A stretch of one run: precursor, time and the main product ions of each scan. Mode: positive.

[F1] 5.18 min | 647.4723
335.1091 <5> 337.1044 <100> 338.1092 <14> 361.1960 <4>
393.2933 <5> 645.4595 <4> 645.5792 <6> 647.4722 <86>

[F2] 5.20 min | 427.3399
111.0782 <4> 125.0911 <2> 189.1112 <2> 189.1478 <2>
208.9604 <4> 220.1338 <3> 266.2563 <3> 267.1747 <3>
299.1784 <3> 367.2852 <5> 409.3389 <5> 419.2149 <2>
425.1954 <3> 427.3384 <100>

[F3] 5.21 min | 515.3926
96.0856 <2> 111.0892 <2> 153.0827 <2> 189.1647 <2>
244.1773 <2> 285.0692 <2> 337.1153 <2> 352.6813 <2>
380.2906 <3> 401.3349 <3> 459.3154 <2> 513.3613 <2>
513.8746 <2> 515.3933 <100>

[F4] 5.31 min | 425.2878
83.0815 <3> 163.1529 <3> 180.9836 <2> 181.0916 <3>
188.1142 <3> 199.1757 <4> 220.1694 <3> 271.1656 <3>
333.2548 <5> 353.3232 <3> 365.1323 <7> 379.2716 <4>
394.2420 <3> 425.2872 <100>

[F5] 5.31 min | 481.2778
89.0605 <5> 123.0783 <7> 145.0971 <4> 163.0824 <5>
221.1172 <5> 348.2934 <5> 397.3474 <5> 425.3419 <7>
434.2484 <6> 443.3447 <15> 461.3617 <7> 463.3573 <4>
479.3380 <18> 481.2767 <100>

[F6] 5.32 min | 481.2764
87.0395 <9> 207.0980 <11> 208.1750 <9> 221.1164 <13>
283.1679 <10> 401.3425 <20> 425.2223 <12> 425.3502 <15>
443.3532 <11> 462.3722 <20> 466.3941 <11> 479.2617 <46>
479.3514 <11> 481.2748 <100>

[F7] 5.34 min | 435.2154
133.0983 <9> 174.0010 <10> 215.1670 <8> 321.1396 <8>
340.1657 <10> 351.1735 <8> 353.7591 <7> 387.2350 <8>
397.3199 <11> 399.3258 <9> 415.3221 <7> 433.2527 <17>
433.2978 <8> 435.2120 <100>

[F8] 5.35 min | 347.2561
115.9650 <5> 151.0869 <5> 297.6855 <4> 308.2545 <3>
328.2164 <5> 328.2542 <4> 333.2758 <5> 345.1684 <6>
347.2585 <100>

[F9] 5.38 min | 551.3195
116.0663 <4> 127.1421 <4> 165.0896 <6> 171.0953 <4>
195.1768 <5> 310.3106 <5> 337.1025 <4> 477.1374 <5>
477.2464 <14> 495.2903 <4> 548.4026 <4> 549.2971 <7>
549.3748 <11> 551.3167 <100>

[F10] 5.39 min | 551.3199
231.0796 <3> 287.9436 <3> 318.2868 <3> 345.2621 <3>
361.1125 <4> 383.3427 <3> 397.3420 <3> 449.2727 <4>
477.2493 <5> 495.0049 <3> 548.2761 <3> 549.2982 <11>
549.3778 <7> 551.3198 <100>

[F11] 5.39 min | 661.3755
307.1496 <8> 316.2278 <9> 337.1059 <100> 338.1080 <21>
341.7142 <8> 347.2604 <21> 348.2700 <9> 409.7759 <9>
458.3335 <9> 627.3701 <8> 644.4703 <9> 657.5922 <9>
659.4180 <14> 661.3816 <15>

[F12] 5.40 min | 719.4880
117.0839 <9> 195.1516 <7> 273.1125 <8> 321.1622 <9>
361.3046 <9> 372.0290 <9> 409.2591 <13> 496.3155 <9>
632.4028 <9> 694.4586 <9> 716.4997 <18> 717.4587 <18>
717.5092 <13> 719.4915 <100>

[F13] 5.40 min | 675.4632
133.0826 <5> 337.1011 <24> 348.2561 <4> 361.1656 <5>
365.1330 <40> 366.1343 <9> 379.1116 <6> 615.1972 <6>
621.2641 <4> 672.4393 <9> 672.4903 <6> 673.4143 <5>
673.4828 <7> 675.4706 <100>

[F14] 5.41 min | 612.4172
83.0816 <7> 132.9582 <6> 189.0568 <8> 283.2650 <13>
284.2722 <6> 302.8924 <7> 313.2727 <6> 371.1715 <7>
435.3517 <13> 453.3332 <7> 455.2720 <6> 566.4547 <7>
609.3263 <9> 612.4105 <100>

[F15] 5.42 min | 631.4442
117.0871 <4> 170.0440 <5> 181.0389 <5> 233.1518 <4>
241.0988 <5> 293.1845 <5> 320.2231 <4> 335.2229 <4>
337.1042 <7> 339.2343 <5> 427.1846 <6> 628.4455 <6>
629.4391 <24> 631.4432 <100>

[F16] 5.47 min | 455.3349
93.0667 <4> 123.1156 <4> 124.0505 <4> 225.0815 <5>
265.2589 <5> 293.1227 <6> 299.1233 <4> 361.1729 <4>
377.2807 <4> 437.3563 <6> 452.3240 <6> 453.2856 <10>
453.3468 <9> 455.3365 <100>

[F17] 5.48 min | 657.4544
82.0321 <3> 136.0556 <4> 148.1523 <4> 151.1100 <3>
215.1403 <3> 257.1083 <2> 313.3211 <4> 337.0990 <3>
440.9637 <2> 519.1677 <3> 617.3549 <2> 655.4152 <6>
655.4739 <4> 657.4558 <100>

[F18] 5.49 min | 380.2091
174.9882 <17> 185.0081 <14> 189.0022 <44> 195.0688 <12>
203.0191 <16> 213.0461 <13> 229.0400 <13> 337.1676 <15>
339.1813 <100> 355.1930 <13> 357.1978 <85> 358.1993 <14>
359.1880 <30> 380.2086 <20>

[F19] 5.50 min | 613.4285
181.0790 <3> 203.0151 <4> 213.0269 <3> 225.0433 <6>
327.2341 <3> 328.2227 <3> 430.3369 <4> 438.2982 <4>
531.2234 <4> 546.1804 <4> 610.3402 <6> 611.3207 <9>
611.4025 <8> 613.4271 <100>

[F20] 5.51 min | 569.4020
111.1112 <4> 214.1419 <5> 275.1656 <4> 302.8628 <5>
343.7683 <4> 421.7783 <7> 460.2138 <4> 478.2289 <4>
485.3087 <4> 487.4090 <4> 567.2932 <5> 567.3776 <6>
567.4474 <7> 569.4014 <100>

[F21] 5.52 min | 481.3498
109.1034 <6> 149.1306 <5> 151.0680 <5> 165.1577 <5>
231.8958 <5> 239.2303 <5> 279.1675 <5> 309.1287 <7>
350.9938 <5> 439.3224 <10> 464.3988 <5> 479.3388 <7>
479.3763 <7> 481.3543 <100>

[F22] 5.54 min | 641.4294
175.1303 <15> 177.1061 <5> 277.1100 <5> 291.2216 <4>
325.1629 <5> 325.2025 <9> 337.1085 <14> 373.2944 <4>
391.3001 <7> 435.7429 <6> 638.5242 <7> 639.4554 <7>
639.5046 <5> 641.4313 <100>

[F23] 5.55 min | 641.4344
99.0781 <11> 199.0973 <14> 263.0890 <9> 279.1969 <10>
284.1819 <9> 305.1475 <10> 325.2122 <11> 337.1108 <22>
467.3071 <10> 486.2752 <10> 608.3851 <9> 633.1423 <10>
639.7093 <9> 641.4354 <100>

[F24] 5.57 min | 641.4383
81.0273 <8> 213.0645 <9> 279.2359 <9> 302.2100 <12>
325.2077 <8> 337.1077 <18> 391.3121 <11> 500.3256 <9>
538.1935 <10> 612.1506 <8> 639.4193 <11> 639.4902 <15>
639.6074 <8> 641.4333 <100>

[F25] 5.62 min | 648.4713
108.0834 <10> 115.0704 <8> 137.1024 <5> 175.1309 <13>
291.2153 <7> 337.1048 <100> 338.1047 <14> 365.1391 <5>
367.2683 <4> 645.4725 <5>

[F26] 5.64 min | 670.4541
215.1644 <8> 217.0558 <8> 217.1024 <9> 289.0926 <8>
429.0662 <8> 667.3834 <9> 667.4586 <62> 667.7879 <54>
667.8406 <9> 668.1348 <12> 668.2213 <9> 668.4650 <22>
668.8104 <12> 670.4528 <100>

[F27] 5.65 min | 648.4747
99.0774 <8> 108.0832 <7> 117.0867 <13> 137.0997 <14>
166.1275 <7> 173.1194 <5> 175.1304 <16> 204.1527 <6>
233.1719 <10> 262.1981 <10> 291.2137 <8> 337.1054 <100>
338.1082 <10>

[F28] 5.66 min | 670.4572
117.0857 <6> 157.1060 <4> 160.1377 <3> 233.1669 <5>
351.2249 <4> 503.0870 <3> 662.2133 <4> 667.1145 <5>
667.4521 <24> 667.5541 <6> 667.7896 <12> 668.1270 <16>
668.4615 <8> 670.4568 <100>

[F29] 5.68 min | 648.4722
108.0823 <18> 117.0887 <12> 137.1066 <14> 157.1224 <5>
166.1225 <10> 175.1308 <7> 195.1490 <6> 204.1507 <6>
233.1782 <9> 262.1924 <5> 291.2142 <5> 337.1042 <100>
338.1151 <7>

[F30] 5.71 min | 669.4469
108.0816 <6> 259.0508 <6> 410.0048 <7> 480.2261 <6>
587.0624 <6> 591.3047 <6> 623.6329 <7> 643.5803 <13>
644.5905 <7> 666.5027 <11> 667.0900 <9> 667.4540 <100>
667.7808 <69> 669.4549 <43>

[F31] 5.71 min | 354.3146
75.0212 <10> 85.0599 <11> 95.0083 <13> 115.9625 <16>
117.0710 <12> 147.0849 <8> 155.1740 <8> 295.2556 <12>
313.2973 <22> 314.2963 <14> 331.3039 <100> 349.3167 <16>
352.1780 <9> 354.3121 <32>

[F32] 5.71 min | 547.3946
150.0938 <29> 178.0162 <34> 193.0193 <37> 207.0991 <28>
237.1184 <30> 313.2821 <30> 331.2996 <32> 369.2640 <32>
411.3638 <32> 411.7691 <29> 527.4094 <36> 545.3867 <49>
545.4163 <87> 547.3920 <100>

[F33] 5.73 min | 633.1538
87.0395 <5> 215.1482 <4> 223.0657 <4> 224.0630 <3>
225.0749 <3> 313.1721 <3> 355.0717 <6> 356.0749 <4>
357.0686 <9> 371.1021 <6> 372.0983 <5> 373.1018 <5>
618.5445 <3> 633.1484 <100>

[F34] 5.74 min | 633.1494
108.0806 <3> 223.0627 <2> 224.0625 <3> 268.9986 <2>
299.0628 <2> 300.0779 <2> 355.0692 <3> 356.0772 <3>
371.1021 <4> 372.1055 <3> 373.0973 <9> 374.1065 <2>
431.0880 <2> 633.1501 <100>

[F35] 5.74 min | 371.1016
213.1102 <13> 267.0032 <13> 281.0516 <18> 285.0068 <73>
285.0370 <14> 286.0108 <14> 287.0067 <15> 299.0633 <38>
303.0215 <16> 355.0678 <100> 356.0692 <28> 369.2708 <19>
369.3038 <15> 371.1065 <23>

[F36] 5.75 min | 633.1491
89.0562 <4> 108.0865 <6> 117.0878 <6> 175.1308 <10>
299.0591 <4> 355.0674 <8> 357.0690 <12> 371.1008 <6>
373.0998 <8> 447.1205 <5> 629.4604 <8> 630.4621 <8>
631.4946 <5> 633.1520 <100>

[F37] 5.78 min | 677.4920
108.0823 <27> 115.0722 <11> 117.0859 <21> 137.1028 <28>
157.1199 <22> 166.1216 <13> 175.1314 <28> 221.1143 <17>
233.1716 <38> 337.1032 <45> 338.1108 <16> 365.1353 <100>
366.1420 <22> 677.4997 <15>

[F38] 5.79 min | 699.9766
228.1153 <7> 235.1556 <6> 290.2242 <7> 292.2193 <7>
331.2232 <6> 337.1047 <7> 425.3818 <7> 478.2955 <6>
498.3234 <8> 499.3791 <7> 696.4401 <7> 697.4562 <7>
698.4756 <25> 699.9797 <100>

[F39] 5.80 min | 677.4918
87.0374 <20> 108.0824 <23> 117.0873 <25> 137.1024 <19>
166.1242 <19> 175.1325 <61> 204.1525 <50> 233.1734 <38>
291.2185 <16> 337.1062 <67> 338.1333 <15> 365.1379 <100>
366.1364 <18> 367.2657 <20>

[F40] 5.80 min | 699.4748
151.0680 <4> 215.1401 <2> 274.1636 <4> 293.1824 <2>
331.9973 <2> 355.0711 <3> 399.2261 <2> 447.2943 <4>
459.3535 <4> 674.9693 <2> 696.4161 <3> 696.9769 <4>
697.4561 <2> 699.4756 <100>

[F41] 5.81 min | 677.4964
108.0816 <12> 115.0695 <9> 117.0849 <15> 137.1040 <16>
166.1281 <8> 173.1137 <6> 175.1404 <7> 204.1551 <20>
233.1738 <15> 320.2321 <7> 337.1081 <15> 338.1049 <7>
365.1370 <100> 366.1424 <19>

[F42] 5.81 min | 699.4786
109.0965 <8> 135.0932 <6> 147.1190 <7> 196.9982 <5>
243.0278 <6> 337.1074 <8> 355.0649 <7> 441.2513 <7>
615.3744 <6> 696.3999 <6> 697.3857 <7> 697.4714 <9>
697.5142 <9> 699.4738 <100>

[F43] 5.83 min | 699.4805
180.9972 <8> 186.1218 <8> 217.1475 <9> 277.2661 <10>
287.1150 <8> 331.2277 <10> 337.1009 <11> 339.2932 <8>
371.1136 <8> 471.3819 <8> 694.0566 <11> 696.5657 <11>
697.5327 <9> 699.4833 <100>

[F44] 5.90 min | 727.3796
101.0927 <7> 117.0877 <9> 118.0910 <7> 137.1039 <23>
175.1291 <16> 186.1195 <8> 195.1478 <9> 234.1773 <8>
253.8439 <7> 337.1033 <100> 338.1083 <24> 724.4666 <7>
724.5117 <8> 724.9745 <8>

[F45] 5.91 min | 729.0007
108.0832 <15> 117.0894 <15> 137.1042 <15> 175.1283 <12>
195.1470 <11> 195.8038 <12> 244.1673 <17> 259.8465 <10>
337.1065 <38> 389.2492 <11> 414.3026 <16> 726.5261 <10>
727.4861 <20> 729.0026 <100>

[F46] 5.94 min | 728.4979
99.0782 <21> 115.0717 <17> 117.0860 <26> 137.1031 <13>
166.1279 <18> 175.1320 <20> 195.8032 <13> 233.1771 <13>
273.1835 <15> 337.1101 <22> 397.2739 <12> 447.2943 <14>
563.3738 <14> 728.4970 <100>

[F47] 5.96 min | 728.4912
99.0771 <19> 117.0881 <24> 137.1062 <16> 175.1308 <38>
177.1130 <15> 186.1234 <14> 233.1735 <17> 273.8651 <18>
337.1034 <13> 447.2868 <21> 505.3379 <18> 563.3873 <11>
726.0182 <13> 728.4943 <100>

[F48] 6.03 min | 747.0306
81.0261 <10> 108.0810 <10> 115.0713 <10> 244.1611 <10>
273.1859 <10> 302.2118 <16> 331.7284 <12> 389.2532 <14>
563.3732 <9> 621.4175 <17> 679.4625 <10> 744.8411 <90>
745.1779 <89> 745.5127 <100>

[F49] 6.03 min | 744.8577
108.0843 <50> 115.0745 <100> 186.1190 <51> 233.1768 <58>
244.1692 <95> 268.0122 <53> 273.1835 <73> 302.2080 <78>
331.2355 <57> 359.0198 <58> 447.2934 <51> 505.3245 <78>
563.3711 <54> 737.5074 <62>

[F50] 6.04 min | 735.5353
99.0776 <46> 108.0825 <45> 115.0716 <30> 117.0877 <34>
137.1048 <36> 166.1265 <29> 175.1304 <74> 204.1537 <69>
233.1731 <100> 262.1993 <36> 273.1849 <27> 291.2197 <26>
320.2379 <27> 467.3163 <43>

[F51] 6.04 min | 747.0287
157.1033 <16> 157.1243 <16> 175.1310 <29> 186.1222 <48>
215.1444 <14> 243.1620 <16> 273.1884 <15> 302.2118 <17>
389.2446 <30> 621.4249 <16> 737.5085 <15> 744.8401 <72>
745.1743 <100> 745.5162 <70>

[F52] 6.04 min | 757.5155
99.0720 <4> 157.0998 <4> 186.1268 <5> 337.1045 <10>
383.3380 <4> 592.4738 <4> 693.9979 <4> 736.5175 <5>
749.6015 <4> 754.6412 <4> 755.0327 <5> 755.0880 <4>
755.5748 <4> 757.5174 <100>

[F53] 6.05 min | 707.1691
225.0474 <4> 285.0084 <3> 355.0707 <7> 356.0660 <3>
357.0711 <7> 359.0248 <3> 361.0256 <2> 365.1331 <14>
371.1047 <3> 372.1004 <4> 373.0989 <7> 431.0848 <4>
447.1160 <5> 707.1703 <100>

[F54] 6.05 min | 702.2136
223.0600 <54> 224.0633 <23> 281.0514 <22> 298.0862 <28>
299.0645 <28> 355.0689 <81> 356.0705 <34> 357.0679 <23>
371.1012 <100> 373.0982 <26> 429.0894 <58> 430.0905 <29>
445.1226 <38> 447.1131 <25>

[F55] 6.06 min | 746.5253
99.0781 <18> 115.0725 <14> 157.1189 <20> 175.1285 <27>
186.1250 <27> 215.1419 <33> 233.1747 <14> 244.1631 <18>
273.1857 <34> 337.1017 <18> 389.2519 <21> 447.2922 <20>
563.3782 <17> 744.8436 <100>

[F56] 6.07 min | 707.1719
224.0656 <8> 225.0628 <4> 299.0631 <11> 301.0621 <5>
355.0746 <6> 356.0858 <5> 357.0651 <7> 365.1378 <18>
371.1065 <6> 372.1128 <4> 373.0977 <9> 374.0937 <6>
449.1095 <5> 707.1694 <100>

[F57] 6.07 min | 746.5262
115.0713 <38> 117.0897 <19> 157.1197 <29> 175.1317 <41>
186.1227 <28> 214.1353 <31> 244.1668 <38> 273.1909 <26>
302.2110 <19> 389.2471 <20> 621.4138 <26> 679.4640 <26>
742.9901 <31> 744.8499 <100>

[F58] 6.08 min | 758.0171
157.1192 <7> 186.1211 <7> 214.1423 <11> 273.1931 <7>
306.2122 <9> 337.1008 <21> 344.9091 <7> 389.2404 <8>
525.3524 <7> 558.8276 <8> 679.4862 <7> 755.5409 <10>
756.5092 <37> 758.0200 <100>

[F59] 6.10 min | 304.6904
85.0960 <50> 117.9573 <44> 139.9888 <59> 148.9532 <56>
150.9545 <83> 171.9750 <100> 173.9747 <69> 191.1074 <58>
192.1118 <88> 233.0285 <42> 280.2359 <47> 293.1787 <52>
303.1265 <58> 303.1633 <66>

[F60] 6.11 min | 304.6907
85.0985 <42> 113.0567 <54> 139.9825 <100> 145.0821 <39>
148.9645 <34> 171.9764 <55> 179.1777 <49> 205.1198 <66>
234.8956 <36> 242.1725 <34> 280.9089 <76> 292.1846 <41>
293.1860 <95> 293.6877 <35>

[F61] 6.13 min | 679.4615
85.0933 <7> 279.1959 <7> 305.8736 <9> 337.1053 <49>
338.1084 <18> 350.2354 <7> 365.1352 <100> 366.1411 <39>
437.7901 <7> 467.7994 <7> 485.8389 <7> 525.3554 <7>
602.4106 <7> 677.4844 <24>

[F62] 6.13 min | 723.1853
99.0774 <26> 108.0838 <29> 115.0722 <18> 117.0873 <100>
118.0912 <17> 137.1023 <32> 157.1201 <16> 166.1251 <31>
175.1305 <84> 195.1448 <19> 233.1725 <73> 291.2110 <26>
349.2570 <19> 721.5319 <22>

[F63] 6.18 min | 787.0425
237.1817 <7> 244.1594 <9> 290.1447 <7> 337.1036 <12>
365.1345 <13> 366.1398 <11> 392.0280 <7> 420.3239 <7>
552.7629 <7> 783.5657 <15> 783.8752 <6> 784.7465 <11>
785.5320 <36> 787.0365 <100>

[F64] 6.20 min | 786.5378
99.0826 <4> 117.9528 <4> 209.0475 <4> 292.2214 <4>
337.0986 <4> 360.7553 <4> 365.1320 <4> 563.3790 <3>
737.5068 <4> 783.5496 <5> 783.5923 <11> 783.8626 <11>
784.2110 <7> 786.5402 <100>

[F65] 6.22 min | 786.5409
311.2216 <3> 331.2269 <6> 337.1158 <7> 349.2382 <4>
365.1323 <4> 452.2819 <4> 756.8188 <4> 783.5426 <9>
783.6013 <4> 783.8552 <7> 784.0515 <6> 784.2051 <7>
784.5544 <5> 786.5402 <100>

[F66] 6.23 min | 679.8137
186.1159 <8> 228.8231 <7> 247.8257 <8> 286.8714 <6>
337.1048 <63> 351.2274 <8> 365.1341 <100> 366.1398 <18>
438.2983 <12> 438.7876 <11> 467.3138 <9> 467.8117 <7>
525.3474 <8> 677.4559 <10>

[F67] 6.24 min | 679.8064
115.0747 <8> 117.0871 <7> 175.1311 <17> 186.1213 <8>
215.1420 <10> 247.8267 <11> 267.1744 <15> 287.1926 <9>
337.1053 <43> 338.1130 <12> 365.1335 <100> 366.1347 <24>
466.2839 <7> 496.3249 <9>

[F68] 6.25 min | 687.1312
115.0727 <37> 117.0871 <37> 139.0754 <28> 215.1449 <25>
337.1023 <41> 364.2544 <29> 369.2450 <28> 467.3390 <37>
620.9095 <28> 663.1418 <33> 685.1818 <26> 685.4425 <40>
685.5505 <35> 687.1366 <100>

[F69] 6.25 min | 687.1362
99.0772 <8> 117.0874 <19> 137.1032 <15> 166.1266 <10>
175.1351 <20> 213.1164 <9> 233.1734 <9> 244.1670 <8>
290.1544 <10> 328.1827 <9> 337.1061 <33> 383.2613 <9>
685.4448 <30> 687.1335 <100>

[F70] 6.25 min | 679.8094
175.1294 <10> 215.1466 <8> 302.2101 <8> 305.8666 <9>
306.2069 <8> 337.1072 <59> 338.1100 <9> 342.2230 <11>
365.1344 <100> 366.1425 <37> 438.2888 <12> 458.3083 <9>
467.3159 <11> 496.3336 <9>

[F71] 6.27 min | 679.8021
175.1267 <13> 215.1437 <12> 233.1712 <9> 247.8285 <22>
267.1762 <8> 302.2078 <10> 337.1045 <48> 338.1091 <16>
364.2413 <8> 365.1369 <100> 366.1338 <42> 409.2611 <9>
467.8042 <11> 487.3260 <9>

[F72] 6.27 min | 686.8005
87.0397 <25> 101.0596 <11> 108.0804 <22> 115.0737 <16>
175.1302 <19> 186.1112 <12> 233.1722 <11> 261.1276 <14>
357.7006 <14> 438.2756 <12> 447.2919 <11> 485.2982 <20>
647.5814 <10> 686.7963 <100>

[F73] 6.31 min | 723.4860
115.0727 <16> 117.0875 <22> 166.1276 <16> 175.1319 <24>
233.1741 <27> 495.2648 <27> 551.3287 <44> 607.3978 <47>
608.3960 <23> 663.4506 <100> 664.4561 <79> 665.4745 <12>
685.4348 <49> 686.4425 <21>

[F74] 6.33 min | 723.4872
117.0874 <21> 233.1721 <10> 439.2003 <15> 495.2611 <25>
496.2646 <10> 551.3298 <28> 552.3356 <23> 607.3938 <35>
608.3938 <19> 663.4512 <100> 664.4578 <53> 665.4633 <14>
685.4390 <49> 686.4439 <11>

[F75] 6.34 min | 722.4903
117.0883 <8> 137.1032 <8> 175.1311 <7> 439.2016 <6>
495.2707 <18> 551.3292 <23> 552.3370 <11> 607.3895 <33>
608.3922 <19> 663.4554 <100> 664.4559 <39> 665.4602 <9>
685.4378 <23> 686.4292 <8>

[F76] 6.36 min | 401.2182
133.9684 <10> 352.6777 <100> 353.1794 <38> 353.6788 <45>
354.1895 <38> 358.9908 <21> 361.6925 <10> 367.9959 <17>
368.9950 <15> 378.0090 <12> 378.9980 <23> 389.7032 <15>
391.7365 <13> 399.3107 <18>

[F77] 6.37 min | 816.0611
117.0880 <8> 186.1212 <7> 302.2027 <8> 389.2679 <6>
436.3184 <5> 563.3765 <6> 663.4587 <11> 813.0862 <7>
813.2849 <5> 813.5781 <15> 814.0889 <12> 814.4966 <8>
814.5520 <43> 816.0684 <100>

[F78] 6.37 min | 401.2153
115.9603 <9> 124.0888 <8> 163.0760 <9> 186.9914 <7>
352.6809 <100> 353.1819 <28> 353.6784 <17> 360.1852 <8>
367.9977 <13> 378.9982 <14> 389.7072 <15> 391.2179 <10>
399.3238 <13> 399.3740 <8>

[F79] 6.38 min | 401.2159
163.0723 <17> 325.6544 <11> 347.9977 <17> 352.6797 <100>
353.1843 <52> 353.6747 <49> 354.1763 <26> 357.9952 <12>
378.0034 <20> 378.2079 <19> 380.0016 <13> 389.7042 <23>
390.7081 <14> 399.2914 <11>

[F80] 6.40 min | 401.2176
352.6819 <100> 353.1788 <32> 353.6805 <38> 360.7023 <16>
362.1938 <10> 378.0038 <35> 379.0011 <16> 387.0052 <29>
388.0021 <16> 389.7114 <20> 390.2120 <23> 390.7130 <19>
399.2123 <10> 399.3062 <25>

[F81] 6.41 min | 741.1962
149.0412 <21> 239.0950 <25> 281.0516 <26> 299.0611 <100>
300.0630 <18> 301.0566 <15> 355.0703 <24> 359.0276 <39>
360.0292 <15> 429.0894 <48> 431.0808 <14> 503.1088 <63>
504.1107 <36> 505.1097 <27>

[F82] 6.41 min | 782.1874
157.1226 <16> 286.0102 <17> 301.0620 <23> 337.1058 <16>
357.0654 <46> 365.1397 <19> 371.1022 <16> 372.1021 <27>
373.1006 <27> 373.1273 <23> 432.0806 <16> 509.1881 <19>
663.4540 <45> 782.1926 <100>

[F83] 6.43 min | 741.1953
175.1308 <15> 239.0936 <27> 281.0503 <18> 299.0590 <100>
300.0612 <15> 301.0592 <13> 355.0643 <24> 359.0287 <41>
415.0330 <17> 429.0891 <41> 430.0865 <31> 503.1066 <46>
504.1081 <24> 505.1031 <23>

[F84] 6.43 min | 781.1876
184.0697 <13> 224.0608 <11> 299.0652 <16> 300.0565 <16>
355.0679 <14> 356.0624 <24> 357.0648 <18> 371.1030 <28>
372.1013 <46> 373.0997 <16> 431.1003 <20> 447.1145 <14>
495.2534 <12> 781.1844 <100>

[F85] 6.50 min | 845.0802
125.1300 <10> 135.1015 <7> 206.1379 <7> 273.1882 <12>
316.6617 <7> 366.1358 <7> 525.8746 <8> 558.4255 <9>
747.5834 <11> 795.4351 <7> 842.1149 <17> 842.6068 <13>
843.5663 <26> 845.0838 <100>

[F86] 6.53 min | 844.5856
159.1357 <5> 175.1175 <4> 221.1417 <4> 264.1750 <4>
273.1891 <8> 621.4259 <4> 731.1418 <4> 737.4865 <7>
760.5844 <4> 836.0128 <5> 837.7430 <5> 842.1216 <4>
842.6177 <4> 844.5839 <100>

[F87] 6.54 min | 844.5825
99.0775 <7> 186.1270 <7> 231.8647 <4> 273.1802 <4>
365.1437 <7> 429.8183 <4> 457.2567 <5> 551.3534 <4>
601.4081 <4> 632.5300 <4> 771.5937 <4> 824.9627 <5>
842.1163 <7> 844.5820 <100>

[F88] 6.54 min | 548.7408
108.0824 <93> 115.0696 <80> 117.0854 <65> 133.9785 <61>
137.1011 <100> 167.1228 <65> 175.1337 <85> 195.1018 <67>
196.1518 <67> 219.0907 <61> 225.1664 <61> 271.0360 <63>
298.3669 <70> 532.5220 <59>

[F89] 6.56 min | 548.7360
87.0414 <21> 108.0819 <80> 115.0719 <23> 117.0902 <50>
137.1043 <100> 146.1084 <24> 166.1283 <44> 175.1300 <32>
204.1530 <39> 233.1764 <55> 298.3595 <34> 337.1118 <28>
479.5114 <21> 545.1820 <21>

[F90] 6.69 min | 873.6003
193.1517 <11> 199.1266 <10> 204.1575 <12> 301.2086 <10>
338.0952 <9> 555.0222 <9> 621.4285 <9> 764.2041 <12>
853.5751 <15> 866.1814 <8> 871.1274 <13> 871.6270 <9>
871.8902 <8> 873.6037 <100>

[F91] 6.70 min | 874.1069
157.0948 <12> 217.0985 <8> 296.1921 <8> 302.2143 <7>
360.7542 <7> 483.3452 <7> 563.3774 <8> 812.9376 <7>
864.6383 <7> 871.1148 <8> 871.6408 <10> 871.9521 <7>
872.5911 <8> 874.0976 <100>

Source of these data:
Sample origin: Homo sapiens
Instrument: maXis
Sample: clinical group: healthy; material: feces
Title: DrugMetabolism
